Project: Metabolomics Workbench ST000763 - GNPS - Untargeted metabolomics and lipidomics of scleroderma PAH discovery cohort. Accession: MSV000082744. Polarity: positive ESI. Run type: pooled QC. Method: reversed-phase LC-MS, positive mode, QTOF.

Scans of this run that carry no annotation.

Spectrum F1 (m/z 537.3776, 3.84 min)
mass	Abundance
59.063	27
88.115	36
111.047	40
129.055	118
147.067	48
152.104	63
165.072	42
239.234	104
281.048	46
282.061	32
367.281	49
385.293	692
393.286	33
403.306	765
477.210	31
484.429	51
502.440	37
519.362	65
520.439	57
537.382	999

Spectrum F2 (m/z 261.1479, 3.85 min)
mass	Abundance
54.990	103
69.072	116
98.975	999
99.978	377
140.004	164
140.962	41
141.039	261
159.036	313
160.001	88
160.034	220
200.070	98
201.060	411

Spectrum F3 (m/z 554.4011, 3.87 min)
mass	Abundance
69.040	35
88.113	49
129.055	133
147.064	114
164.128	36
239.238	134
355.077	36
385.294	877
403.306	999
501.433	74
501.479	64
518.477	49
519.371	70
519.483	43
537.383	791

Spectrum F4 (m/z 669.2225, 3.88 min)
mass	Abundance
59.063	128
161.142	12
262.246	10
279.092	58
370.359	43
397.279	19
413.270	39
609.335	8
669.222	999

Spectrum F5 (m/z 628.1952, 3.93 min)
mass	Abundance
207.032	55
223.064	236
241.075	36
266.999	169
281.052	171
297.083	73
341.018	166
355.070	843
371.102	999
429.089	152
445.120	277
593.156	83
611.167	62
628.193	801

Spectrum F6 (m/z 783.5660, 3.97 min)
mass	Abundance
88.113	34
393.298	797
393.354	81
397.292	47
413.265	363
783.565	999

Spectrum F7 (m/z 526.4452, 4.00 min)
mass	Abundance
88.114	457
133.084	17
295.169	25
327.199	56
413.264	76
473.422	14
473.444	14
491.448	68
491.475	22
509.233	59
509.411	22
509.438	15
509.464	44
526.450	999

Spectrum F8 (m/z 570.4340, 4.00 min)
mass	Abundance
133.064	32
177.091	411
273.243	13
371.207	102
377.342	18
413.274	16
489.468	76
499.450	66
507.495	16
510.308	23
517.469	66
535.462	34
535.478	61
553.480	88
570.434	999

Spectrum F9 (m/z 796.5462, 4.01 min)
mass	Abundance
184.073	175
737.476	29
778.537	742
796.542	999

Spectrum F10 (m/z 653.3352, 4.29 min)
mass	Abundance
59.068	8
88.113	17
184.063	6
189.035	6
245.102	25
261.107	9
262.985	9
283.112	9
311.133	6
316.133	6
323.178	8
323.191	6
339.173	10
353.199	16
361.090	8
369.185	14
391.106	33
391.120	7
413.260	33
447.170	117
464.441	7
470.453	16
537.221	8
543.382	8
593.295	17
593.376	9
594.449	88
597.260	8
597.291	16
598.948	8
612.406	11
618.504	36
636.443	29
636.519	14
651.262	18
653.338	999

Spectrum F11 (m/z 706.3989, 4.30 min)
mass	Abundance
88.113	114
100.117	17
102.131	43
184.071	140
185.075	36
413.268	103
542.113	6
583.401	12
602.210	6
602.238	6
607.337	18
619.433	12
621.412	156
643.415	42
643.473	6
646.182	38
646.194	6
646.355	36
660.136	11
662.427	25
688.532	13
689.464	22
689.478	30
689.503	6
689.560	6
689.588	44
706.409	999

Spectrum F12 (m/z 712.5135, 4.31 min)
mass	Abundance
59.061	52
88.116	143
133.082	40
254.249	80
281.245	38
305.262	40
321.235	31
322.195	52
322.278	31
322.309	57
322.326	31
353.184	49
413.262	64
414.301	105
447.170	36
518.948	39
526.860	53
527.196	211
571.482	41
583.244	191
583.267	97
583.287	69
606.815	42
610.417	128
627.425	122
627.453	144
639.321	352
639.355	44
653.344	249
654.410	103
668.437	59
695.383	999
695.424	83

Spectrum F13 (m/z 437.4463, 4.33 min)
mass	Abundance
88.113	999
121.103	31
149.024	224
150.024	73
167.029	40
280.165	52
350.342	218
377.264	89
378.281	41
391.284	40
392.288	377
407.260	32
419.384	122
419.404	43
420.367	62
437.444	786

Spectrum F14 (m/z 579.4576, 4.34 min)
mass	Abundance
279.234	9
392.363	8
515.483	11
525.464	17
526.471	38
543.477	61
544.481	71
561.485	110
562.489	257
577.601	10
579.455	999

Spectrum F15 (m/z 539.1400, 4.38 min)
mass	Abundance
207.032	457
208.032	316
223.064	964
224.064	724
266.023	35
281.052	776
282.052	847
297.082	148
298.081	128
299.061	111
300.060	135
327.974	32
416.034	80
432.078	38
495.288	54
495.315	66
504.101	194
522.120	713
539.146	999

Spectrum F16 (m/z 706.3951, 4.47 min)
mass	Abundance
88.113	121
102.133	7
184.073	40
338.351	10
369.385	18
414.304	37
415.307	53
433.318	9
451.331	17
452.338	12
621.419	27
643.427	24
645.690	12
646.175	18
646.448	9
671.503	6
671.556	22
671.587	15
688.533	6
689.457	9
689.531	9
689.557	9
689.589	12
706.404	999

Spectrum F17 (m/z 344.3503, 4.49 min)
mass	Abundance
88.114	15
98.984	48
152.062	23
153.066	16
168.054	15
174.991	52
228.090	14
250.998	43
251.037	18
257.166	19
327.011	150
327.079	443
344.349	999

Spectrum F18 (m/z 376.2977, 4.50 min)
mass	Abundance
88.112	113
256.965	79
338.342	15
341.300	38
341.321	15
359.310	164
376.298	999

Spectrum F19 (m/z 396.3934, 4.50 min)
mass	Abundance
59.063	999
295.193	47
338.342	122
351.350	41
379.325	56
379.356	74
396.396	947

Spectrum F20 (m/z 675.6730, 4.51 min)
mass	Abundance
184.073	385
185.075	115
186.077	58
321.317	97
338.341	999
557.169	34
615.435	60
616.177	454
675.674	528

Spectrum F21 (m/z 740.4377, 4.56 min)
mass	Abundance
88.114	87
184.074	49
324.330	112
350.343	836
383.254	36
391.289	28
414.282	38
491.371	56
533.327	33
599.500	309
620.414	32
653.336	77
705.509	27
723.432	50
740.444	999

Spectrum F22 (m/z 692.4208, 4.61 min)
mass	Abundance
88.114	107
184.075	5
369.353	22
371.357	7
605.297	47
605.318	144
605.341	14
630.425	10
692.422	999

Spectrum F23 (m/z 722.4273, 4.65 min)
mass	Abundance
102.129	530
509.185	54
565.245	47
621.311	712
722.428	999

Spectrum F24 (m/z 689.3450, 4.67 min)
mass	Abundance
69.047	158
184.074	15
223.055	5
415.305	5
504.341	8
621.308	49
627.303	7
628.322	26
629.320	133
647.339	30
671.533	13
689.348	999

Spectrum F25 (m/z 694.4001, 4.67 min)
mass	Abundance
74.098	123
184.071	14
509.186	6
565.244	7
579.533	117
621.307	60
694.398	999

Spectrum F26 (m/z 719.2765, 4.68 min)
mass	Abundance
99.093	24
184.073	267
367.102	16
659.252	24
701.558	31
719.274	999

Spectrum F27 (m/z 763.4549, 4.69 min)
mass	Abundance
143.118	117
143.154	999
703.301	113
763.451	506

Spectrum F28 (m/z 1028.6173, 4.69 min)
mass	Abundance
509.184	45
565.246	82
621.309	999
638.335	348
1028.607	120

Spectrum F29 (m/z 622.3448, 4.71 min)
mass	Abundance
215.143	60
216.147	49
223.052	192
224.055	112
241.063	30
271.206	111
272.210	144
279.115	181
280.118	152
335.178	159
336.181	207
397.060	55
398.064	60
433.154	52
434.158	70
453.123	201
454.127	322
509.185	440
510.188	999
565.248	153
566.250	791
620.328	34

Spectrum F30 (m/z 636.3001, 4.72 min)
mass	Abundance
265.107	64
321.164	49
337.150	97
337.165	90
453.134	30
509.188	89
510.205	40
563.226	36
589.286	42
619.299	999
619.527	37
621.284	37
621.302	263
622.320	86
636.304	162

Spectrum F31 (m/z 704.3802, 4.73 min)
mass	Abundance
223.063	35
281.051	38
341.019	46
343.016	55
355.071	105
356.070	59
357.069	117
371.101	102
372.103	63
373.099	128
429.091	55
430.089	41
431.085	111
445.121	57
446.122	39
447.118	122
643.292	86
644.296	999
669.175	71

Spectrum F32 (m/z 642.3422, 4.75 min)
mass	Abundance
512.194	66
513.194	107
568.254	35
569.255	103
624.315	44
625.317	999
625.412	52
642.349	232

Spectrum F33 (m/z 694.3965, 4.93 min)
mass	Abundance
74.097	62
579.534	781
621.307	40
677.488	25
694.397	999

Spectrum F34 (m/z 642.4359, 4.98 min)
mass	Abundance
105.071	107
385.293	66
505.344	76
519.330	45
589.472	37
601.436	106
607.399	42
625.318	62
625.407	999
642.435	667

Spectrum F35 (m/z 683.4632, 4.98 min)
mass	Abundance
59.064	55
215.167	8
293.215	7
413.265	39
455.132	8
493.389	9
494.392	9
498.485	12
500.481	41
510.189	22
511.188	57
566.242	15
567.263	62
621.314	13
622.305	51
623.318	216
623.432	61
623.478	32
624.436	25
624.471	21
624.496	16
642.289	10
666.438	10
681.286	7
683.466	999

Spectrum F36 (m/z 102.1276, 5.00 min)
mass	Abundance
58.068	23
60.048	505
60.085	339
102.129	999

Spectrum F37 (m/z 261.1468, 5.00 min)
mass	Abundance
98.976	999
99.981	655
140.000	788
140.967	174
158.991	62
159.027	123
159.040	593
160.037	556
180.986	66
201.024	208
201.067	415
203.182	139

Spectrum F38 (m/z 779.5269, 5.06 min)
mass	Abundance
184.075	51
514.457	94
638.450	244
697.525	817
776.488	46
779.529	999

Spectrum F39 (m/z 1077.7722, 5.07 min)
mass	Abundance
514.459	93
515.457	45
638.436	51
638.458	78
639.461	41
697.526	814
698.529	469
699.530	61
782.501	56
1046.768	67
1047.267	32
1077.778	999

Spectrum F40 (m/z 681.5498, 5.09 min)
mass	Abundance
184.074	9
468.477	14
474.471	14
492.478	9
498.485	116
509.186	33
565.253	29
621.310	168
622.475	276
681.551	999
